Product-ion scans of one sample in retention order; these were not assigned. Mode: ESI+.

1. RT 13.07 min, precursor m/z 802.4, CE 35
261.2 (55), 261.9 (172), 367.3 (51), 368.5 (60), 369.3 (736), 370.1 (71), 474.5 (84), 476.1 (310), 477.4 (999), 582.4 (91), 583.8 (481), 584.8 (769), 585.5 (184), 692.2 (165)

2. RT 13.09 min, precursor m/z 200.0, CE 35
74.1 (57), 100.1 (24), 158.9 (999), 176.9 (44)

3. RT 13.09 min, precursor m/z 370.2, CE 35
261.1 (34), 278.2 (60), 290.0 (38), 303.9 (37), 307.1 (209), 324.3 (151), 325.1 (184), 329.1 (999), 342.8 (69), 347.7 (49), 351.1 (70), 352.0 (440), 352.9 (125), 355.1 (73)

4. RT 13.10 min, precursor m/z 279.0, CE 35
149.2 (133), 167.1 (75), 193.1 (38), 201.1 (65), 204.9 (532), 221.1 (38), 223.0 (42), 235.0 (56), 237.9 (999), 255.8 (65), 260.8 (240), 263.1 (47), 264.2 (32), 278.9 (31)

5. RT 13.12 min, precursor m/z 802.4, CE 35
261.4 (185), 262.0 (137), 368.4 (187), 369.0 (512), 369.7 (939), 474.1 (125), 475.2 (258), 476.3 (744), 477.0 (954), 477.8 (399), 582.9 (247), 583.9 (719), 584.5 (550), 585.2 (999)

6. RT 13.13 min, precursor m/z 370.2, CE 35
278.1 (122), 307.1 (257), 324.3 (195), 325.2 (330), 327.0 (154), 328.3 (106), 329.0 (999), 329.9 (55), 343.0 (68), 346.9 (145), 351.9 (539), 353.2 (312), 354.1 (107), 355.0 (159)

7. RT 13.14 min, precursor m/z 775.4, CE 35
561.2 (173), 688.1 (999), 736.8 (712)

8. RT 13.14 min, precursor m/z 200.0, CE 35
74.1 (64), 100.1 (16), 159.0 (999), 176.9 (42)

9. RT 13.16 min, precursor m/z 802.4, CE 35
261.7 (377), 369.0 (533), 369.7 (484), 475.6 (94), 476.4 (453), 477.2 (999), 582.7 (75), 583.3 (62), 584.0 (304), 584.9 (682), 585.7 (219), 691.3 (57), 693.6 (68), 783.7 (62)

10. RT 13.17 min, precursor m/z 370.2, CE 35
261.7 (51), 277.7 (52), 307.2 (337), 324.1 (59), 325.0 (173), 326.1 (69), 328.2 (103), 329.0 (999), 329.8 (79), 334.9 (63), 351.6 (224), 352.7 (98), 353.7 (89), 354.9 (115)

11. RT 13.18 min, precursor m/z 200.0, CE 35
74.1 (74), 100.2 (24), 159.0 (999), 176.9 (44), 182.2 (12)

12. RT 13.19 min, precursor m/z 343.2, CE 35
179.2 (62), 261.7 (55), 297.0 (365), 297.9 (98), 301.0 (122), 302.0 (150), 307.2 (128), 311.0 (73), 314.4 (56), 315.1 (116), 320.1 (96), 325.1 (999), 327.2 (162), 329.0 (118)

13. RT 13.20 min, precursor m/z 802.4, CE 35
261.6 (290), 367.4 (47), 368.7 (258), 369.5 (999), 475.3 (155), 476.4 (514), 477.1 (165), 477.7 (374), 582.9 (232), 583.6 (87), 584.7 (806), 585.6 (421), 692.6 (115), 765.4 (51)

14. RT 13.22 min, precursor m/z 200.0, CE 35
74.0 (65), 100.1 (30), 159.0 (999), 176.9 (38)

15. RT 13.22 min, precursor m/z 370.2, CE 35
154.0 (50), 251.4 (104), 262.0 (64), 278.0 (140), 298.1 (68), 307.1 (622), 311.5 (67), 325.1 (333), 329.0 (999), 330.0 (56), 351.9 (377), 353.1 (167), 354.2 (112), 355.0 (63)

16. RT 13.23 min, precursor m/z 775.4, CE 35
282.1 (999), 535.5 (565), 581.1 (384), 738.7 (88)

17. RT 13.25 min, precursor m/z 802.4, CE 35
261.4 (268), 262.0 (144), 367.8 (60), 369.1 (999), 369.8 (357), 475.8 (198), 476.9 (935), 477.8 (373), 583.2 (247), 583.8 (250), 584.6 (716), 585.5 (671), 691.8 (120), 692.5 (81)

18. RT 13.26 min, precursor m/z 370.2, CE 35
222.2 (52), 306.9 (149), 311.1 (57), 325.0 (423), 325.6 (47), 329.0 (999), 330.1 (29), 334.1 (27), 346.9 (100), 350.9 (25), 351.9 (396), 353.0 (111), 353.8 (47), 355.1 (49)

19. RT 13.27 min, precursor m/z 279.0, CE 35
149.1 (124), 167.1 (56), 193.1 (36), 201.1 (95), 204.9 (586), 207.0 (48), 221.1 (48), 223.2 (30), 235.1 (35), 237.9 (999), 255.6 (156), 260.8 (227), 263.0 (28), 278.8 (34)

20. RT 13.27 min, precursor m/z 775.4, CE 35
414.9 (202), 756.9 (999)

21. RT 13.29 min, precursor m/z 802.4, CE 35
261.3 (97), 262.0 (174), 368.7 (579), 369.5 (999), 475.0 (86), 476.2 (523), 477.0 (365), 477.6 (577), 582.0 (92), 583.4 (233), 584.0 (97), 584.7 (849), 585.5 (531), 692.0 (97)

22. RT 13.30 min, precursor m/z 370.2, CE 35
278.3 (151), 307.1 (159), 324.2 (112), 325.2 (346), 327.4 (92), 328.4 (105), 329.1 (999), 337.9 (60), 345.8 (75), 351.9 (389), 353.1 (88), 354.2 (70), 355.0 (253), 355.9 (86)

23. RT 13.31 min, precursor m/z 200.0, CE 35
74.1 (60), 100.1 (24), 159.0 (999), 176.8 (33)

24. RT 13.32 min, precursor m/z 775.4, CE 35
648.6 (760), 729.0 (240), 757.2 (999)

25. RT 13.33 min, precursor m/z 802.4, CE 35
261.8 (353), 368.4 (176), 369.5 (999), 475.0 (121), 476.0 (382), 476.9 (643), 477.6 (763), 582.1 (60), 583.3 (112), 583.9 (200), 584.6 (544), 585.4 (610), 692.0 (86), 692.9 (63)

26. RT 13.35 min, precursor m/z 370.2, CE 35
217.4 (40), 278.3 (45), 307.1 (255), 311.3 (167), 323.8 (90), 325.1 (276), 327.0 (51), 329.0 (999), 329.7 (122), 342.5 (57), 352.0 (296), 353.1 (172), 355.8 (45), 361.0 (69)

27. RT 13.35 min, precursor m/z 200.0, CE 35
74.1 (58), 100.1 (22), 158.9 (999), 176.9 (44)

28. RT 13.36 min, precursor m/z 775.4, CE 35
333.2 (920), 676.3 (359), 730.9 (568), 734.6 (383), 746.8 (188), 758.6 (999)

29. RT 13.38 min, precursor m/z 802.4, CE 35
648.0 (999), 676.4 (279)

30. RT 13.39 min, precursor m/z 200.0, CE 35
74.1 (53), 100.1 (22), 159.0 (999), 176.9 (46)

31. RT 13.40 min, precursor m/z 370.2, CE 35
235.1 (84), 278.3 (108), 283.3 (81), 307.1 (302), 323.8 (82), 325.1 (225), 325.7 (84), 327.1 (69), 329.0 (999), 339.9 (67), 352.0 (321), 353.0 (244), 354.3 (93), 354.9 (88)

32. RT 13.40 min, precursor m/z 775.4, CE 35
324.8 (999), 646.6 (900)

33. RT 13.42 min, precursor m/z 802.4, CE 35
261.4 (314), 367.6 (47), 368.9 (584), 369.7 (806), 473.9 (129), 475.2 (222), 476.2 (311), 477.1 (779), 477.7 (547), 582.0 (101), 583.1 (156), 584.2 (724), 585.2 (999), 692.8 (81)

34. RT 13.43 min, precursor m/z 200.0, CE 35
74.1 (65), 100.1 (17), 159.0 (999), 176.9 (36)

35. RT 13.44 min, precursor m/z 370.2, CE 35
261.9 (76), 307.1 (158), 311.2 (115), 324.3 (200), 325.1 (274), 327.0 (154), 328.2 (85), 329.0 (999), 335.0 (78), 348.7 (85), 352.0 (776), 354.9 (110), 356.1 (84), 358.6 (117)

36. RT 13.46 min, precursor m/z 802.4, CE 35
261.9 (79), 368.6 (235), 369.5 (592), 475.0 (85), 476.1 (360), 477.2 (999), 581.9 (63), 583.8 (417), 584.9 (508), 585.7 (216), 691.5 (69), 692.3 (96), 693.0 (76), 783.4 (61)

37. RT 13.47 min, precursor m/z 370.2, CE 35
265.1 (93), 278.0 (141), 298.0 (74), 307.1 (553), 324.1 (310), 325.1 (601), 327.3 (223), 329.0 (999), 346.8 (183), 352.0 (544), 353.2 (160), 354.0 (80), 354.8 (317), 355.8 (106)

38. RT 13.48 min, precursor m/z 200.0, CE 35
74.1 (58), 100.1 (21), 159.0 (999), 176.8 (42), 182.1 (10)

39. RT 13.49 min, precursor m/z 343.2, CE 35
261.6 (38), 270.6 (45), 297.3 (116), 298.4 (46), 300.8 (60), 301.9 (354), 315.9 (39), 319.8 (41), 325.1 (999), 326.5 (134), 328.2 (60), 329.0 (75), 332.0 (75), 334.4 (44)

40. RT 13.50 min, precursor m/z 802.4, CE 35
261.3 (201), 261.9 (229), 368.6 (224), 369.5 (819), 473.9 (60), 475.5 (178), 476.8 (999), 477.6 (432), 582.9 (104), 584.2 (336), 585.1 (633), 585.8 (102), 691.8 (87), 692.7 (64)

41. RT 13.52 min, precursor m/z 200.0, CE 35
74.0 (58), 100.1 (29), 159.0 (999), 176.8 (45)

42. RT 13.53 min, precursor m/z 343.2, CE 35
206.6 (94), 245.4 (100), 279.9 (257), 283.2 (135), 297.1 (127), 298.3 (255), 300.9 (136), 302.0 (451), 320.1 (98), 325.1 (999), 326.4 (162), 327.9 (328), 329.0 (83), 335.2 (145)

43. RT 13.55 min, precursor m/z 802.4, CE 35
261.3 (118), 262.0 (180), 368.9 (429), 369.7 (566), 474.7 (47), 475.9 (340), 476.6 (93), 477.3 (999), 582.2 (157), 583.3 (123), 584.3 (395), 585.2 (652), 691.6 (62), 692.5 (80)

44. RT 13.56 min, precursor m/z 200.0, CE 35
74.2 (66), 100.1 (17), 159.0 (999), 176.9 (40)

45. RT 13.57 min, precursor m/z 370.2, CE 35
261.9 (55), 265.2 (157), 307.1 (313), 323.9 (190), 325.1 (229), 328.1 (102), 329.0 (999), 333.4 (105), 335.1 (61), 344.2 (79), 351.9 (567), 352.9 (71), 355.0 (49), 360.5 (83)

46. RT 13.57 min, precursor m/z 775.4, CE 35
473.6 (584), 729.1 (362), 733.8 (999), 740.0 (462), 756.2 (321), 757.6 (354)

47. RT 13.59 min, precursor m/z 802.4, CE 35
261.5 (331), 361.0 (42), 368.6 (208), 369.6 (999), 473.8 (37), 475.8 (115), 476.6 (549), 477.4 (546), 582.1 (42), 583.4 (294), 584.5 (694), 585.4 (744), 692.5 (92), 764.7 (53)

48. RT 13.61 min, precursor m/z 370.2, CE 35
278.4 (74), 307.1 (226), 309.9 (126), 311.6 (69), 324.1 (144), 325.2 (345), 327.2 (97), 329.1 (999), 346.2 (84), 352.0 (313), 353.1 (85), 354.1 (44), 355.1 (95), 357.7 (69)

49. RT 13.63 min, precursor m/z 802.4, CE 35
261.3 (164), 262.0 (270), 368.1 (184), 368.8 (107), 369.5 (999), 474.6 (133), 476.1 (673), 476.8 (290), 477.4 (866), 582.7 (241), 583.9 (541), 585.0 (713), 585.7 (310), 692.7 (69)

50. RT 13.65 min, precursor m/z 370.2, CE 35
255.2 (87), 307.0 (276), 324.8 (331), 325.4 (187), 328.1 (200), 329.0 (999), 340.6 (81), 343.0 (105), 346.7 (196), 348.2 (109), 352.1 (487), 353.0 (218), 354.8 (110), 355.9 (91)

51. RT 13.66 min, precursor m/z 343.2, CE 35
280.1 (72), 297.1 (210), 297.9 (340), 299.0 (146), 301.8 (494), 307.1 (82), 319.9 (84), 325.1 (999), 326.1 (107), 327.0 (129), 329.0 (73), 330.8 (78), 335.3 (95), 343.4 (95)

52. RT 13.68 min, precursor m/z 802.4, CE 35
261.6 (231), 367.6 (69), 369.1 (586), 369.7 (593), 475.1 (73), 476.3 (503), 477.3 (999), 583.6 (475), 584.9 (629), 585.8 (220), 607.2 (39), 672.6 (30), 692.2 (120), 693.1 (76)

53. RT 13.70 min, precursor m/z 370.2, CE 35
278.0 (136), 307.0 (426), 324.1 (186), 325.2 (221), 327.1 (105), 328.0 (189), 329.0 (999), 330.3 (88), 352.2 (638), 353.3 (149), 354.2 (185), 355.0 (158), 356.0 (102), 358.1 (84)

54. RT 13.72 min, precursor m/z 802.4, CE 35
261.7 (309), 368.6 (187), 369.2 (653), 369.9 (434), 475.1 (145), 476.6 (714), 477.3 (999), 582.9 (160), 584.0 (467), 584.9 (844), 585.6 (256), 691.7 (57), 692.7 (120), 783.2 (62)

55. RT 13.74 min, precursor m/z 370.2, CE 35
278.0 (47), 307.1 (221), 309.3 (78), 310.5 (50), 311.4 (52), 323.9 (74), 325.1 (246), 327.3 (287), 329.0 (999), 329.9 (105), 352.0 (355), 353.2 (95), 355.0 (166), 364.1 (67)

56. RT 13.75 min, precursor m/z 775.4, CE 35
530.4 (876), 650.0 (586), 658.8 (406), 714.7 (300), 767.4 (999), 771.2 (618)

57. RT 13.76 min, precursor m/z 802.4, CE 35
261.8 (492), 368.6 (211), 369.4 (999), 473.2 (64), 475.2 (121), 476.2 (435), 476.8 (473), 477.6 (902), 581.1 (124), 582.1 (116), 583.2 (235), 584.4 (634), 585.4 (789), 692.4 (147)

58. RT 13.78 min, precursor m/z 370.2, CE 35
307.1 (177), 324.1 (113), 325.1 (304), 328.3 (175), 328.9 (999), 330.0 (67), 333.9 (58), 346.6 (80), 352.1 (347), 353.2 (129), 354.1 (136), 355.0 (150), 355.9 (54), 370.2 (104)

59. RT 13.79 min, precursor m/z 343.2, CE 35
231.3 (51), 234.3 (51), 261.8 (50), 271.1 (64), 297.1 (264), 297.9 (209), 299.2 (110), 302.0 (597), 325.0 (999), 326.0 (84), 327.0 (165), 329.0 (51), 334.6 (80), 342.9 (78)

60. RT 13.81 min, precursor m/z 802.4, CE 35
261.6 (211), 367.1 (62), 368.9 (354), 369.6 (710), 475.1 (119), 475.7 (44), 476.3 (396), 477.3 (999), 583.4 (214), 584.5 (718), 585.3 (575), 692.1 (63), 693.4 (63), 759.9 (51)

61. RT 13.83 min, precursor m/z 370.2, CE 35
134.2 (33), 282.2 (37), 295.7 (39), 307.1 (385), 311.1 (47), 324.2 (52), 325.1 (338), 328.9 (999), 329.9 (73), 333.9 (50), 343.2 (64), 352.1 (260), 353.0 (74), 355.0 (74)

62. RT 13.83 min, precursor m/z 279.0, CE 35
149.1 (204), 167.1 (80), 193.0 (92), 201.2 (108), 204.9 (516), 235.1 (44), 237.4 (207), 238.0 (999), 255.2 (43), 255.9 (77), 260.9 (281), 263.2 (61), 263.9 (34), 279.0 (36)

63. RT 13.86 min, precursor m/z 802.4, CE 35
680.7 (756), 741.5 (846), 756.0 (999), 758.3 (764)

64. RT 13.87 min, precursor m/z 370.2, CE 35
278.1 (130), 289.4 (108), 296.4 (86), 307.1 (362), 311.2 (70), 325.1 (99), 327.1 (96), 328.5 (120), 329.1 (999), 329.9 (75), 343.2 (91), 352.0 (749), 352.9 (91), 355.0 (84)

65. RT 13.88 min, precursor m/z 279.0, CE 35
149.0 (198), 167.2 (80), 201.2 (115), 204.9 (453), 221.0 (27), 235.1 (54), 237.9 (999), 243.3 (28), 255.7 (106), 258.6 (27), 261.0 (249), 263.1 (40), 263.9 (33), 279.0 (43)

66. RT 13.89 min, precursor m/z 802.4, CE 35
261.2 (97), 261.8 (191), 368.3 (180), 369.1 (553), 369.9 (399), 474.0 (190), 475.0 (100), 475.9 (200), 477.0 (808), 477.7 (317), 583.3 (170), 584.4 (741), 585.3 (999), 693.2 (110)

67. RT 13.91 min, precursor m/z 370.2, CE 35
278.3 (158), 307.1 (152), 309.9 (60), 325.1 (354), 327.2 (72), 327.9 (56), 329.0 (999), 329.9 (92), 338.0 (50), 345.5 (55), 352.1 (235), 353.1 (193), 355.1 (53), 355.9 (252)

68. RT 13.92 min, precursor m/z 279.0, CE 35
149.1 (182), 167.1 (55), 193.1 (42), 201.1 (83), 203.3 (25), 204.9 (611), 235.0 (65), 236.6 (30), 237.9 (999), 255.8 (103), 260.4 (43), 261.1 (205), 264.1 (25), 279.1 (37)

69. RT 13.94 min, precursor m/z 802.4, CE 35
711.1 (999), 761.3 (735)

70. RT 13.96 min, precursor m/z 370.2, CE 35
214.2 (57), 242.2 (44), 244.4 (47), 280.0 (47), 307.0 (239), 324.1 (93), 325.1 (212), 328.9 (999), 333.9 (61), 346.7 (59), 351.4 (172), 352.1 (323), 353.1 (87), 354.1 (71)

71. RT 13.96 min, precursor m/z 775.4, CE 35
605.7 (999), 756.3 (599)

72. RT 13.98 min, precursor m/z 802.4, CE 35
261.6 (346), 262.3 (70), 368.6 (212), 369.5 (856), 474.1 (115), 475.7 (348), 476.5 (384), 477.4 (999), 583.2 (254), 584.0 (282), 584.8 (647), 585.7 (278), 692.0 (87), 693.1 (104)

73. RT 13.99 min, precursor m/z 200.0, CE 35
74.1 (58), 100.1 (18), 158.9 (999), 176.8 (36)

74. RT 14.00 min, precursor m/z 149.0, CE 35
107.2 (16), 121.1 (26), 131.0 (12), 132.0 (14), 133.1 (999)

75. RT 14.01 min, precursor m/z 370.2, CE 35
195.2 (52), 262.0 (41), 278.0 (90), 307.1 (380), 324.3 (113), 325.1 (168), 327.1 (84), 328.2 (65), 329.0 (999), 341.8 (75), 343.4 (62), 351.9 (497), 355.0 (119), 356.0 (48)

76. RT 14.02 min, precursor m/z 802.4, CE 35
261.8 (161), 367.4 (60), 368.7 (72), 369.6 (999), 474.3 (114), 475.4 (104), 476.6 (679), 477.4 (580), 583.4 (294), 584.3 (289), 585.0 (560), 585.7 (116), 691.7 (73), 765.6 (88)

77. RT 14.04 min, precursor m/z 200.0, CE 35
74.1 (48), 100.1 (23), 159.1 (999), 176.4 (11), 177.0 (28)

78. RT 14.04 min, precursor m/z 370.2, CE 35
235.0 (87), 278.2 (202), 297.4 (80), 306.9 (215), 324.3 (307), 325.0 (476), 329.0 (999), 332.8 (70), 334.8 (86), 347.9 (122), 352.1 (455), 352.9 (366), 354.0 (133), 355.1 (123)

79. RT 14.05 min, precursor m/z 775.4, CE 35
738.8 (999)

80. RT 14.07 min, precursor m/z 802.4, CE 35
723.0 (691), 761.6 (999), 775.5 (655)

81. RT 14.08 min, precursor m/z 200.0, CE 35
74.0 (56), 100.1 (24), 159.0 (999), 176.9 (39)

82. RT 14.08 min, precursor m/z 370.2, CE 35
191.5 (53), 278.0 (75), 297.7 (61), 307.1 (173), 323.8 (201), 325.0 (203), 327.2 (60), 328.9 (999), 329.5 (81), 333.9 (60), 351.9 (372), 353.0 (108), 354.6 (89), 355.2 (51)

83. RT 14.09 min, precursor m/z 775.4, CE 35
294.9 (268), 497.4 (507), 592.0 (662), 687.2 (515), 721.2 (999)

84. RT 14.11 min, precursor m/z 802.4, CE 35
261.7 (204), 367.4 (41), 368.4 (155), 369.4 (955), 474.8 (100), 475.6 (97), 476.5 (164), 477.3 (999), 582.8 (193), 583.9 (390), 584.9 (503), 585.6 (181), 692.8 (69), 775.4 (34)

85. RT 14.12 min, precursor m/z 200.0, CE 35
74.0 (54), 100.1 (20), 159.0 (999), 176.9 (34)

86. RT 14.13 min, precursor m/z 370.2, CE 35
297.3 (60), 307.3 (298), 310.0 (165), 324.3 (156), 325.4 (219), 326.6 (73), 327.2 (129), 328.9 (999), 339.0 (61), 346.5 (138), 352.1 (471), 353.1 (141), 355.0 (195), 355.9 (120)

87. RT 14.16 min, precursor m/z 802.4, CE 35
766.5 (441), 780.1 (999), 784.0 (261)

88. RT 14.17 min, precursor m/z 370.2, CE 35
227.2 (80), 307.0 (368), 309.5 (89), 311.2 (89), 324.1 (237), 325.0 (347), 328.9 (999), 330.0 (84), 341.0 (82), 351.6 (270), 352.2 (184), 353.3 (168), 354.9 (329), 355.9 (141)

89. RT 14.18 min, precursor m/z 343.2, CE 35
252.5 (127), 262.1 (197), 297.2 (241), 298.1 (136), 300.5 (163), 301.9 (999), 315.7 (97), 319.8 (278), 321.0 (173), 325.1 (893), 325.7 (372), 327.1 (250), 327.7 (243), 340.4 (163)

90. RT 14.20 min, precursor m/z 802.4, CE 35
765.9 (999)

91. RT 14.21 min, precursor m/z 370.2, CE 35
262.2 (44), 295.0 (41), 307.0 (274), 311.2 (85), 325.1 (195), 329.1 (999), 331.1 (43), 334.0 (80), 346.5 (55), 347.1 (109), 351.9 (595), 352.8 (163), 354.0 (107), 354.9 (95)

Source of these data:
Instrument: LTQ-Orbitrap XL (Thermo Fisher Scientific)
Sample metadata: blank injection
Dataset: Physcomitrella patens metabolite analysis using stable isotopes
